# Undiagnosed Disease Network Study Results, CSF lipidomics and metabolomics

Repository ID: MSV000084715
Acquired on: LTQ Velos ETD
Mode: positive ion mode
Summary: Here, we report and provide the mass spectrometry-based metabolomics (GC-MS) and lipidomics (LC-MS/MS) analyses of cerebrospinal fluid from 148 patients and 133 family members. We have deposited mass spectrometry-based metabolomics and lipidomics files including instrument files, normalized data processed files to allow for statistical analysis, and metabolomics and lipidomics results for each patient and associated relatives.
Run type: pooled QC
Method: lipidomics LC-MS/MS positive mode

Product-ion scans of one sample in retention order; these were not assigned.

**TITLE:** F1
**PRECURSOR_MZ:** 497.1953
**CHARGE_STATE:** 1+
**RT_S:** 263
195.0219 3%
196.0603 1%
314.2021 2%
369.1895 2%
370.1898 10%
371.1802 5%
439.2579 20%
440.1906 100%
441.0902 69%
441.7823 1%
497.1888 3%
END

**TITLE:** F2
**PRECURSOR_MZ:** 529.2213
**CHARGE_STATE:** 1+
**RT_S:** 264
127.0154 95%
129.0197 19%
189.0309 22%
197.0574 21%
227.0680 95%
228.0712 56%
229.0726 47%
241.0625 21%
245.0938 42%
246.0970 34%
247.0990 25%
401.2088 27%
402.2120 38%
403.2147 100%
END

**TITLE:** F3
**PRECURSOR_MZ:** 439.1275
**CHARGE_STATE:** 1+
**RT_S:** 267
165.0852 2%
179.0143 3%
195.0140 68%
209.0262 2%
245.0562 1%
259.1611 1%
283.0715 6%
313.1301 100%
327.1567 2%
383.0227 34%
409.1960 2%
END

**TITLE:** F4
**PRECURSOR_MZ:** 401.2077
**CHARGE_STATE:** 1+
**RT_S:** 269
189.0191 25%
241.0934 4%
245.0146 100%
301.0551 5%
345.0620 7%
END

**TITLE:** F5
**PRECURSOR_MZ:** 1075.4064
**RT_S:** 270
549.2281 100%
550.1628 5%
580.1780 8%
581.1857 23%
613.3544 13%
629.3203 4%
785.9892 4%
828.9274 10%
869.3880 4%
1012.5179 22%
1032.4132 6%
1038.9391 8%
1054.3715 8%
1055.3511 4%
END

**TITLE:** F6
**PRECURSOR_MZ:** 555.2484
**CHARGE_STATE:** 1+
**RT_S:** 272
255.0866 8%
429.1131 8%
495.1837 49%
496.1599 100%
497.1083 76%
497.8753 1%
499.1493 2%
513.1328 1%
527.2903 3%
537.2772 3%
END

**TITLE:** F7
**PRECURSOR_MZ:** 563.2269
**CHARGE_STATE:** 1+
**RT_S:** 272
165.0312 3%
179.0469 2%
181.0257 2%
195.0418 41%
245.0938 3%
283.1096 2%
313.1199 6%
369.1827 16%
383.0661 3%
439.1284 81%
495.1911 100%
END

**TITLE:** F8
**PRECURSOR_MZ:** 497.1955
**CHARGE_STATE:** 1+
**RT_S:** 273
181.0262 23%
195.0419 70%
196.0453 36%
197.0464 24%
313.1200 17%
314.1237 32%
315.1260 19%
369.1827 20%
370.1861 57%
371.1885 49%
439.1281 15%
440.1318 86%
441.1340 100%
497.1971 81%
END

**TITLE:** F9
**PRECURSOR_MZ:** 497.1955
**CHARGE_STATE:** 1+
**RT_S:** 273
195.0659 4%
196.0408 2%
197.0622 1%
314.1653 2%
369.2586 3%
370.2206 10%
371.2039 7%
439.2429 21%
440.1708 100%
441.0925 82%
END

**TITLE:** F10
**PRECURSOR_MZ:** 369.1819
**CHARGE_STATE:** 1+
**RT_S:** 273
147.1752 3%
181.0160 100%
189.2192 3%
313.0908 78%
313.7802 3%
351.2632 2%
END

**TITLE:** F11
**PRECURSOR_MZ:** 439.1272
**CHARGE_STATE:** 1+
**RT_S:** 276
164.9902 5%
179.0691 1%
194.9924 100%
209.1146 1%
245.1362 2%
257.0772 1%
259.0951 3%
283.0902 5%
297.2375 1%
313.0840 71%
327.1325 2%
383.0890 39%
409.0010 2%
421.1989 2%
END

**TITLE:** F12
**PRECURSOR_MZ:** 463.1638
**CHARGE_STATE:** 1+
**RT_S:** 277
189.0709 2%
245.0568 1%
253.1118 2%
274.9855 13%
351.0861 8%
407.0410 100%
407.6990 2%
END

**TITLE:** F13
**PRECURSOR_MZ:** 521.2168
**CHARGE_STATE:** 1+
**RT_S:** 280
211.1435 27%
293.2943 21%
303.0800 45%
343.1454 36%
393.2694 21%
427.2131 25%
447.4562 19%
453.0720 64%
460.9216 32%
463.2153 36%
465.4654 25%
502.2121 30%
503.3175 100%
504.4293 72%
END

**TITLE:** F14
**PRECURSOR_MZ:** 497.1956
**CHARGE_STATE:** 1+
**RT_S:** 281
165.0311 12%
181.0262 6%
195.0418 100%
196.0451 48%
197.0461 36%
245.0939 5%
246.0969 5%
314.1232 8%
370.1859 13%
371.1885 10%
439.1281 8%
440.1314 49%
441.1337 73%
497.1966 48%
END

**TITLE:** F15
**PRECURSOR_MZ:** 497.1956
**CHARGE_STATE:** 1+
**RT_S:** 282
195.0084 7%
196.0072 3%
197.0301 2%
370.1373 2%
371.1970 1%
439.1691 16%
440.1819 79%
441.0733 100%
441.7002 3%
497.1917 1%
END

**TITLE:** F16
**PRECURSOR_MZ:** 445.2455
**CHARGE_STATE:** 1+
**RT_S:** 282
302.2388 15%
313.2842 29%
319.2360 19%
331.3157 11%
341.1850 16%
368.3255 12%
381.9620 14%
385.0961 66%
389.3096 25%
413.4800 12%
427.4109 100%
428.2623 36%
429.1462 95%
437.0279 23%
END

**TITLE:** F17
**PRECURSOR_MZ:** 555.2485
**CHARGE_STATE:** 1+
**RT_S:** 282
255.1916 6%
429.2584 7%
493.1536 4%
495.2348 35%
496.2308 100%
497.2750 81%
499.2277 3%
506.3488 3%
510.2864 9%
519.4708 3%
524.9841 7%
525.7186 3%
537.2195 7%
547.0266 5%
END

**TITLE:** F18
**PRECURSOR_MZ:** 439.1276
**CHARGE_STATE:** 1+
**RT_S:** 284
112.9996 2%
165.0310 11%
177.0310 1%
189.0311 7%
195.0417 100%
241.0623 1%
245.0938 6%
283.1090 1%
297.1256 1%
313.1197 9%
327.1343 2%
383.0656 4%
439.1280 33%
END

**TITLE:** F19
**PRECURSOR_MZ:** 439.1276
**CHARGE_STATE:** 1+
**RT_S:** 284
164.9484 5%
194.9827 100%
245.0358 2%
259.1766 3%
313.0656 12%
327.0235 2%
382.9862 35%
408.9868 1%
421.2086 2%
END

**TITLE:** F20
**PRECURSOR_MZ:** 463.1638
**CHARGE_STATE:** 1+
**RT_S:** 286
189.1129 2%
245.1246 1%
253.0766 3%
274.9865 16%
313.2093 1%
351.0599 7%
407.0961 17%
408.0901 1%
463.1704 100%
END

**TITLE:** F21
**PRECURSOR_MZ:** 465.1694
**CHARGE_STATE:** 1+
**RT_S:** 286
147.1170 13%
148.1203 16%
163.0156 5%
189.0311 6%
245.0939 6%
246.0974 7%
275.0081 81%
276.0116 41%
277.0126 9%
351.0398 5%
352.0427 8%
407.1020 4%
408.1060 16%
465.1702 100%
END

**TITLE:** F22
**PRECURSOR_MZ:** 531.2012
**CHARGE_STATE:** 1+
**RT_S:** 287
374.1402 14%
463.1542 39%
467.7366 14%
471.1488 100%
472.1583 17%
473.1871 50%
475.0241 42%
494.9687 27%
503.1415 31%
504.8106 16%
512.1347 15%
513.2001 76%
514.2432 28%
522.9944 22%
END

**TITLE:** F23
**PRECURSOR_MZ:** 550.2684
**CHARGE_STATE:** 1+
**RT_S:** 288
237.3000 14%
369.0861 14%
443.2011 12%
464.1626 8%
489.8938 9%
491.2085 14%
492.1317 17%
493.3836 8%
506.7438 14%
514.1107 10%
531.4630 8%
532.4550 34%
533.2698 39%
550.2733 100%
END

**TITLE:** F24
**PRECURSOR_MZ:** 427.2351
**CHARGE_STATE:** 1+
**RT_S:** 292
129.0927 11%
185.0446 80%
203.0414 32%
269.1906 59%
297.2628 22%
315.2601 100%
367.1032 36%
369.1890 21%
385.2326 11%
386.3830 12%
391.2809 16%
409.3126 37%
410.3961 62%
418.4956 9%
END

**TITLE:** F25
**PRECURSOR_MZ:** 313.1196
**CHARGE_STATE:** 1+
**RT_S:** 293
83.0424 52%
174.9212 26%
226.9442 7%
231.1359 3%
239.1905 3%
243.1319 1%
253.1233 1%
256.9962 100%
267.1216 1%
277.0907 1%
281.1277 1%
283.1112 3%
294.3080 2%
295.1538 4%
END

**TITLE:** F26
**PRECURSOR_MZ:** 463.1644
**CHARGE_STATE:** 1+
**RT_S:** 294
147.1171 4%
163.0154 1%
179.0469 17%
189.0311 1%
189.1638 1%
229.0994 1%
245.0940 2%
253.0634 1%
275.0081 17%
351.0403 3%
407.1349 12%
463.1640 100%
END

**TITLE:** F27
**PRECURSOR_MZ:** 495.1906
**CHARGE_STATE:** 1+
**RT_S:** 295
127.0155 6%
165.0311 11%
181.0261 9%
189.0312 4%
195.0418 100%
211.0730 6%
229.0989 4%
245.0938 10%
283.1095 5%
313.1199 16%
369.1840 29%
383.0657 5%
439.1284 80%
495.1906 41%
END

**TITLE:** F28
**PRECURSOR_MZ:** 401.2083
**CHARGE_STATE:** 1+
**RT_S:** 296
83.0583 1%
189.0237 28%
241.0450 7%
245.0817 100%
300.2225 1%
301.1383 5%
345.1416 5%
383.2293 1%
401.2061 34%
END

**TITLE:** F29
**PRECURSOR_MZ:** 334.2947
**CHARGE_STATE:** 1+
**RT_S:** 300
86.0948 9%
166.1663 35%
242.2255 100%
243.2436 5%
246.2026 14%
254.3033 11%
273.9442 7%
274.9600 6%
286.2623 46%
290.2912 4%
298.1665 7%
306.3130 11%
316.1990 77%
317.2698 24%
END

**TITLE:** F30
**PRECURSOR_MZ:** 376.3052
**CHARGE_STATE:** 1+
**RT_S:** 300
135.1167 16%
151.0970 6%
153.1256 4%
191.1810 5%
217.0536 12%
235.0639 24%
261.0434 100%
263.0468 10%
264.0504 20%
272.7288 4%
279.0540 48%
295.2695 4%
319.1077 8%
320.1128 47%
END

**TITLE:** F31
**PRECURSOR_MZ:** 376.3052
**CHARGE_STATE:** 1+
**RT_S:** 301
89.1237 3%
133.1413 6%
151.0851 100%
166.1207 2%
261.0853 4%
316.0406 4%
316.8753 3%
317.9535 3%
319.1137 6%
320.1597 13%
341.3010 58%
358.1231 7%
359.1687 10%
367.8998 2%
END

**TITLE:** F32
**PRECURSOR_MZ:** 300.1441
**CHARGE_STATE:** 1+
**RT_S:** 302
167.9857 11%
198.8228 11%
200.2565 12%
226.1792 14%
240.2988 30%
241.1968 13%
244.0521 100%
245.2201 12%
254.2848 16%
256.2590 20%
258.2119 21%
259.1130 11%
282.2115 74%
283.1784 75%
END

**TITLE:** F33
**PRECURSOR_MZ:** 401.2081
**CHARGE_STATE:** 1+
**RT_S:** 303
189.0453 31%
241.0614 7%
245.0766 100%
300.2957 1%
301.2162 6%
343.0186 1%
345.1754 8%
END

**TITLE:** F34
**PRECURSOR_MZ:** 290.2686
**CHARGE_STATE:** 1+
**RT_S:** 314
88.1129 4%
118.0487 5%
122.0594 21%
169.0354 2%
218.2687 3%
220.1292 1%
242.2786 88%
243.2827 1%
246.2690 2%
249.0018 2%
258.0959 2%
262.2039 4%
273.2671 19%
290.2708 100%
END

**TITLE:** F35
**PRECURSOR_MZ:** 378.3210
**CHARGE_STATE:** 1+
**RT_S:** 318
90.0232 16%
96.8959 14%
127.0151 64%
145.1222 97%
228.0434 100%
231.7719 19%
262.0447 42%
264.0443 19%
322.1165 38%
337.1156 20%
359.0821 60%
360.0862 52%
375.7315 18%
END

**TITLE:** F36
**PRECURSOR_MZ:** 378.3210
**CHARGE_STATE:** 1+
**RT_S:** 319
73.0769 5%
145.0567 25%
216.9929 7%
289.1424 30%
361.2024 100%
361.8177 2%
END

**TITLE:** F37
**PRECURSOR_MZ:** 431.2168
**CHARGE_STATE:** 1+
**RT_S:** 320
101.0595 2%
189.0312 28%
245.0938 100%
263.0469 2%
301.1564 13%
313.1566 2%
319.1094 9%
375.1728 17%
431.2191 4%
END

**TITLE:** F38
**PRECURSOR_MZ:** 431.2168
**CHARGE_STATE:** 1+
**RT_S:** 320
189.0575 2%
245.0972 55%
301.1234 37%
313.1783 8%
375.1591 100%
413.2229 2%
END

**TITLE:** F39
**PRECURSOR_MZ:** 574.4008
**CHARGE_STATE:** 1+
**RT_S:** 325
133.0860 48%
141.8846 20%
145.8484 23%
175.1128 27%
184.0734 100%
204.8027 24%
253.1201 24%
352.9514 23%
365.8115 24%
375.1519 40%
516.9609 24%
END

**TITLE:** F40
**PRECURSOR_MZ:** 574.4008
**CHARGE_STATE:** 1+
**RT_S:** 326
488.3989 3%
489.2076 2%
507.6663 2%
514.0909 6%
515.1229 3%
516.2903 2%
531.0505 2%
538.2749 2%
539.2532 2%
556.5096 12%
557.2742 100%
558.0780 3%
565.2407 6%
565.9843 7%
END

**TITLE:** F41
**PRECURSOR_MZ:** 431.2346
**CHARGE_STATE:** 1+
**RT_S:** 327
189.0311 6%
245.0938 22%
263.0465 8%
301.1563 3%
319.1092 53%
375.1719 100%
431.2321 2%
END

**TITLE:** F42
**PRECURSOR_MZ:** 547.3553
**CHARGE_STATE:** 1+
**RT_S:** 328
237.2503 9%
421.2570 8%
475.1477 6%
487.3112 57%
488.3715 11%
489.4004 9%
491.2451 8%
503.3222 5%
511.2331 7%
529.4177 100%
530.3604 94%
531.6011 5%
538.1060 16%
539.0046 7%
END

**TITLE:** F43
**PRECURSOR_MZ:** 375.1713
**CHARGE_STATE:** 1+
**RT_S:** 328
263.0469 47%
319.1094 100%
375.1723 62%
END

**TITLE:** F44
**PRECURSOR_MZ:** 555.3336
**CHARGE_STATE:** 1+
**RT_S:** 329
103.9185 45%
131.9277 47%
196.8602 66%
375.1695 72%
431.2340 100%
521.0309 56%
END

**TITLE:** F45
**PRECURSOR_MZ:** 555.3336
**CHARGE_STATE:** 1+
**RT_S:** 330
429.2433 36%
470.1947 28%
487.2404 28%
495.2180 88%
496.2254 24%
497.2430 64%
498.5788 17%
519.2075 49%
524.5051 18%
534.6147 19%
537.2601 100%
538.1518 34%
546.6821 42%
549.8059 18%
END

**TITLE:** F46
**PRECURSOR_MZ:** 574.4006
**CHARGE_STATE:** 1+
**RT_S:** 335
395.3324 12%
448.1974 13%
487.3028 27%
488.3789 45%
503.1411 13%
514.2417 24%
516.4116 25%
517.2896 13%
533.4441 16%
538.6918 16%
542.4068 11%
556.3519 34%
557.2441 100%
565.5783 29%
END

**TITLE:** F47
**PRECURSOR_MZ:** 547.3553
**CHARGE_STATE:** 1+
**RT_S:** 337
219.0931 5%
415.1030 3%
487.3597 70%
488.4178 10%
489.2008 5%
503.3964 7%
504.3326 3%
505.1572 3%
511.2290 4%
527.5944 5%
529.3187 100%
530.3672 76%
531.2003 4%
538.3696 19%
END

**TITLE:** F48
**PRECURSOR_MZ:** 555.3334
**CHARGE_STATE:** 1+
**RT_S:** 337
309.1160 19%
311.1410 19%
333.2230 20%
467.1802 19%
470.1691 24%
487.3183 28%
495.2001 67%
496.0996 38%
497.0578 55%
511.3452 27%
527.1650 19%
537.2782 100%
538.3640 54%
546.8935 47%
END

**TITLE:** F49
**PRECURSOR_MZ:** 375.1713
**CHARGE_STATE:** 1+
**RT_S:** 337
263.0468 47%
319.1093 100%
375.1722 62%
END

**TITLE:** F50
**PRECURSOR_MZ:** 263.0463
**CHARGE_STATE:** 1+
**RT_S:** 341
109.1426 8%
137.1651 6%
149.1793 9%
161.1627 6%
163.1682 5%
165.1326 14%
167.1067 5%
183.1163 6%
189.1069 7%
203.1375 7%
207.2565 6%
221.1444 7%
235.2175 9%
245.1620 100%
END

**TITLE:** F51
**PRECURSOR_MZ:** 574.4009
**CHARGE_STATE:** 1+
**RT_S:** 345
383.8909 9%
417.2002 4%
431.2299 6%
440.0178 7%
486.2762 7%
487.3481 16%
488.3917 11%
502.5196 6%
539.4531 8%
543.9359 6%
555.6304 9%
556.4108 100%
557.4482 90%
565.4695 11%
END

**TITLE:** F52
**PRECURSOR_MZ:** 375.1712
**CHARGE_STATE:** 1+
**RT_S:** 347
263.0470 46%
319.1095 100%
375.1724 62%
END

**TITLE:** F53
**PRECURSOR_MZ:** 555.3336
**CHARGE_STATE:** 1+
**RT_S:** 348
115.0328 16%
133.0746 36%
412.2888 30%
415.4012 16%
467.4702 23%
487.3983 58%
497.1524 28%
499.2773 33%
511.4753 25%
525.2537 44%
530.7880 34%
533.1710 18%
537.2819 100%
538.4167 59%
END

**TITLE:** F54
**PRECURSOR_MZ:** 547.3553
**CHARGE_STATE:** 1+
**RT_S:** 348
237.2265 5%
458.3525 4%
473.5500 6%
475.3000 20%
487.2612 66%
488.3618 26%
491.1723 8%
511.4206 6%
512.5369 4%
528.6540 10%
529.4597 66%
530.4225 60%
538.2135 100%
538.9211 36%
END

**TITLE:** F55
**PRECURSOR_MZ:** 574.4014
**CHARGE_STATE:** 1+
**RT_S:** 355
237.2418 10%
252.8316 17%
384.0851 15%
487.4071 23%
488.3271 100%
501.3861 13%
515.3354 12%
529.4216 18%
539.5162 10%
552.1750 15%
555.4379 14%
556.4275 47%
557.3672 47%
565.0973 21%
END

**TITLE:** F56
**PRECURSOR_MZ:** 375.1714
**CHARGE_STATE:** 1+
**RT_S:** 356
263.0469 46%
319.1094 100%
375.1723 62%
END

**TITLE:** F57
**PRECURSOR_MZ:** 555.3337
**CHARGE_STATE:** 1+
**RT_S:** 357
236.2096 18%
314.2371 33%
425.1900 40%
429.4985 19%
451.5381 21%
466.4183 20%
487.2602 82%
495.3098 34%
499.3625 20%
519.5772 35%
527.7184 20%
537.5369 100%
545.9976 20%
546.8469 37%
END

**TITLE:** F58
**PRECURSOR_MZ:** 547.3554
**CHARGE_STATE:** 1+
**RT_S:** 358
219.1725 7%
327.7872 5%
364.1986 8%
403.3729 5%
408.2225 4%
423.4196 4%
431.3936 6%
487.3343 100%
488.2932 21%
490.8738 4%
503.2775 5%
529.3807 52%
530.3687 61%
538.2956 13%
END

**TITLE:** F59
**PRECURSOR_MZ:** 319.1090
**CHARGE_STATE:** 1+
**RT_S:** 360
256.2637 8%
257.2673 1%
263.0467 100%
319.1093 37%
END

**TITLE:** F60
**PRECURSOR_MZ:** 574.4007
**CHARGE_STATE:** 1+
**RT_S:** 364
215.0513 9%
329.1152 9%
343.3005 9%
431.3657 11%
472.7745 14%
481.0689 100%
487.3018 42%
488.3047 90%
507.6201 16%
542.3090 11%
555.6547 26%
556.4380 13%
557.4814 14%
565.5693 19%
END

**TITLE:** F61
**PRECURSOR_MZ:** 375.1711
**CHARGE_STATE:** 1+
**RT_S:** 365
263.0471 48%
319.1096 100%
375.1725 64%
END

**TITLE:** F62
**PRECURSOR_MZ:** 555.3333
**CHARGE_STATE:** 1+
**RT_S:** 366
332.2264 10%
333.1303 14%
382.9364 9%
413.6851 11%
432.0582 9%
485.6823 8%
487.2614 100%
488.4463 97%
497.1558 18%
499.3295 10%
524.6729 21%
537.9282 34%
538.5370 28%
546.8106 47%
END

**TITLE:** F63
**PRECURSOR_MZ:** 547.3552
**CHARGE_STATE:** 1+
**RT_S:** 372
341.3439 7%
403.2796 7%
432.3970 4%
473.4826 4%
487.2912 100%
488.3355 44%
490.5820 5%
491.3054 8%
504.3641 6%
507.2917 5%
515.3344 7%
529.4312 84%
530.3959 89%
538.6429 16%
END

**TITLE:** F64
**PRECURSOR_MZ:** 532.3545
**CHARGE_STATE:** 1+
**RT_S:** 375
319.1106 5%
375.1719 100%
431.2343 82%
487.2970 29%
532.3540 6%
END

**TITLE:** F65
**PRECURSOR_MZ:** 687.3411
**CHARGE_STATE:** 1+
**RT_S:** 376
175.0155 11%
189.0311 11%
227.0470 20%
231.0781 11%
241.0625 11%
245.0939 34%
275.0680 6%
301.1566 3%
331.1305 100%
345.1463 2%
357.1825 2%
387.1933 23%
401.2088 59%
687.3418 3%
END

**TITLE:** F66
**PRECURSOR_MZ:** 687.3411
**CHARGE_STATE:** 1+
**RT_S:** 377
174.9808 2%
189.0003 2%
227.0467 3%
241.0630 2%
245.0540 4%
301.1492 2%
331.1296 59%
357.1836 3%
371.2277 2%
387.1787 61%
401.2102 100%
401.8573 2%
631.2895 40%
669.4305 3%
END

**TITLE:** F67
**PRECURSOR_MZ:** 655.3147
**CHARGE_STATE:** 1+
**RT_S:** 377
175.0156 2%
181.0261 7%
227.0468 3%
231.0778 2%
257.0579 1%
283.1091 8%
313.1198 24%
331.1299 2%
339.1717 2%
369.1825 42%
487.1282 11%
543.1906 94%
599.2531 100%
655.3155 33%
END

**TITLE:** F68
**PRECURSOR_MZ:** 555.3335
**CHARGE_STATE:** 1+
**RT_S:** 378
90.9591 66%
95.9198 72%
159.1982 74%
161.2041 72%
192.1691 71%
197.7683 66%
247.7903 65%
379.9278 64%
538.3643 100%
END

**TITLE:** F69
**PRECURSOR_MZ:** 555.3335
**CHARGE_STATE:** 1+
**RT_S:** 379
471.2347 24%
488.4833 42%
495.1562 47%
496.0954 16%
497.2215 74%
498.2857 43%
499.1689 17%
502.6970 15%
511.2168 15%
519.2213 21%
536.5224 21%
537.3388 100%
538.4095 59%
547.2178 21%
END

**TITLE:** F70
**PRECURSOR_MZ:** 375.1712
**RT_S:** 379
263.0468 26%
319.1093 100%
375.1721 100%
END

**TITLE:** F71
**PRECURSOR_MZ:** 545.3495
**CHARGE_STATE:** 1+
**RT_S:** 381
173.0345 10%
183.9675 12%
345.1903 29%
473.0047 12%
485.1517 44%
486.1147 26%
487.2059 34%
491.5993 9%
508.0086 9%
509.2223 10%
527.3156 68%
528.1897 9%
536.3293 24%
545.3473 100%
END

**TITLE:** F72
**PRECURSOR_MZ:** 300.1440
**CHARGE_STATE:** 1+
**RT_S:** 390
199.2227 10%
217.0774 10%
240.2995 24%
241.0148 23%
241.8896 10%
244.0622 12%
246.2157 23%
254.3030 10%
256.2623 12%
264.1779 57%
265.2930 16%
281.2188 14%
282.1714 68%
283.2183 100%
END

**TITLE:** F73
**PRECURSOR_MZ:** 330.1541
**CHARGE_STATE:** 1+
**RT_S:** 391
145.1565 5%
186.1040 24%
187.1723 21%
188.1625 8%
207.1812 9%
213.1208 6%
268.2838 100%
269.2704 41%
270.2585 53%
272.0439 6%
274.1249 12%
311.2395 10%
312.2935 38%
313.1566 11%
END

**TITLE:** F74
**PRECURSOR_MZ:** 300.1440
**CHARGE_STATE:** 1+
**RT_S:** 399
111.1305 14%
172.0683 14%
195.2251 16%
214.9288 12%
217.2649 11%
226.1829 16%
240.0957 29%
241.1955 40%
257.0280 30%
258.1680 10%
264.2748 73%
282.2567 100%
283.1657 92%
285.1531 12%
END

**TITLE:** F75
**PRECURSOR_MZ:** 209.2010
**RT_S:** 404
100.1235 4%
121.1448 2%
125.1505 3%
135.0670 6%
139.1857 16%
149.0181 72%
165.1954 1%
166.1593 3%
167.0191 24%
173.1496 2%
181.2164 2%
191.0767 100%
192.1607 4%
END

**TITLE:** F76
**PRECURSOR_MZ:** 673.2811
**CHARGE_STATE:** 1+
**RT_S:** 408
198.9922 6%
239.0469 1%
275.0237 2%
331.0862 16%
349.0963 2%
387.1488 20%
449.0320 1%
505.0946 22%
561.1564 100%
617.2196 72%
673.2816 15%
END

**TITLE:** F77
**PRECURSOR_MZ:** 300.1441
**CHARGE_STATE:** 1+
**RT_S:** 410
168.1255 11%
199.0743 8%
212.1310 24%
217.2309 9%
226.0745 26%
240.0530 10%
241.1021 17%
244.0997 16%
246.2596 13%
258.1688 7%
272.1195 6%
282.2079 100%
283.2726 37%
285.1100 29%
END

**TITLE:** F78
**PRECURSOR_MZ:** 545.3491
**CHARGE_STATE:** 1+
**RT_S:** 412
184.0865 10%
345.2183 28%
429.1245 8%
469.4557 9%
485.2154 97%
486.2229 85%
487.2513 34%
488.1728 11%
501.4712 9%
502.9026 11%
509.1624 25%
513.3580 8%
527.1763 100%
528.2783 30%
END

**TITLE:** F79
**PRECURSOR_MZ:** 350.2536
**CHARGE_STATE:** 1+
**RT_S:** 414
89.0542 2%
115.1512 4%
133.0031 2%
143.0790 6%
144.1048 7%
159.1138 2%
171.1248 100%
189.1659 2%
195.1010 6%
196.1706 2%
218.1484 89%
243.1780 2%
332.3166 6%
333.2935 10%
END

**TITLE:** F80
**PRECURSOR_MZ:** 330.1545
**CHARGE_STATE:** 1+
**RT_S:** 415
186.1339 64%
207.0555 14%
213.0104 13%
258.1327 15%
268.2286 50%
269.2584 33%
270.2015 100%
271.1208 15%
281.2791 17%
295.0447 11%
298.2285 14%
311.3645 18%
312.3142 62%
313.2583 17%
END

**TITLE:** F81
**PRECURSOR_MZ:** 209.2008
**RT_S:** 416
95.1198 2%
97.0859 1%
100.1257 7%
121.1185 2%
139.0817 19%
140.0910 2%
148.9639 87%
163.0635 1%
164.8578 2%
166.9756 45%
181.1345 3%
191.0205 100%
192.0926 10%
END

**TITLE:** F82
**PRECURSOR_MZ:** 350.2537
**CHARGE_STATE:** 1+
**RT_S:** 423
115.1013 4%
143.0771 6%
144.1240 6%
159.1888 1%
171.1085 100%
189.2066 2%
195.1584 1%
218.1468 93%
315.3245 1%
332.3326 6%
333.2962 13%
END

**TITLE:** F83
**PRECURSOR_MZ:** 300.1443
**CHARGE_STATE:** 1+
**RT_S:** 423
125.9612 23%
183.1870 27%
228.2837 50%
239.1681 22%
240.1569 62%
241.1204 26%
242.1114 32%
244.2927 52%
254.1859 55%
264.1932 68%
281.2109 22%
282.1932 100%
283.1750 91%
290.7491 29%
END

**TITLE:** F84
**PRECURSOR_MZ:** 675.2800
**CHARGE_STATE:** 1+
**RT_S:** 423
184.0733 2%
200.9891 6%
331.0860 2%
333.0833 14%
388.1527 2%
389.1461 17%
506.0985 3%
507.0925 21%
561.1584 2%
562.1594 11%
563.1548 100%
618.2225 6%
619.2180 72%
675.2811 15%
END

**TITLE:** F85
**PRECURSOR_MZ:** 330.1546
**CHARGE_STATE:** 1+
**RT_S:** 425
145.0134 12%
186.1071 47%
207.1167 11%
258.1276 13%
268.2888 55%
269.1051 20%
270.1830 100%
271.1308 20%
274.1810 11%
281.2004 48%
298.1742 15%
311.3156 13%
312.1961 58%
313.1250 27%
END

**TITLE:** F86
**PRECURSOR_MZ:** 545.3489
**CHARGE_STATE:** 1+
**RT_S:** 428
184.0725 13%
204.9828 10%
210.9990 10%
217.0537 13%
227.0828 8%
235.0645 21%
261.0433 100%
267.1618 11%
279.0540 44%
345.1367 48%
363.1490 12%
371.1646 12%
485.0695 10%
489.2123 14%
END

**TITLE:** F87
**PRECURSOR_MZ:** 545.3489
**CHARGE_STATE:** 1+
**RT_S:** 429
261.0422 9%
345.1934 10%
357.2870 6%
485.1178 38%
486.0408 7%
487.1154 18%
489.2460 12%
502.7043 5%
509.1819 9%
510.1202 8%
513.2130 8%
527.2813 29%
528.3231 11%
545.3517 100%
END

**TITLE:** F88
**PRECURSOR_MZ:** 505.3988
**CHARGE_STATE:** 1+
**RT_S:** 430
96.9215 18%
109.1018 17%
164.9208 61%
205.0687 26%
364.2918 100%
371.1623 98%
375.1724 21%
376.1754 79%
385.1767 84%
389.1552 24%
432.2377 52%
469.4050 42%
487.4185 32%
488.2975 26%
END

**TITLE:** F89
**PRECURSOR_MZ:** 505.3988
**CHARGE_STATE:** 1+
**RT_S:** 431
364.3418 11%
385.2777 5%
389.4117 4%
391.3167 3%
403.4377 3%
443.5132 4%
445.2209 11%
445.9843 3%
447.1858 10%
448.2381 4%
469.3552 15%
487.3319 49%
488.2787 100%
496.8973 5%
END

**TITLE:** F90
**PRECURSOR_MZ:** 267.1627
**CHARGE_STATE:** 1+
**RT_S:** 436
97.1263 17%
123.1633 23%
129.1142 12%
169.2146 33%
176.1502 31%
177.2017 33%
183.2109 9%
207.2092 24%
209.1862 8%
211.1879 9%
225.0963 22%
235.2118 10%
239.2765 21%
249.1313 100%
END

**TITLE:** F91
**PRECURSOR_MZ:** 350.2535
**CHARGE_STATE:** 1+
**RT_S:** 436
115.0576 1%
115.0937 15%
117.0730 4%
133.1043 6%
135.0837 3%
143.0887 16%
144.1203 2%
171.1199 100%
218.1570 7%
350.2541 10%
END
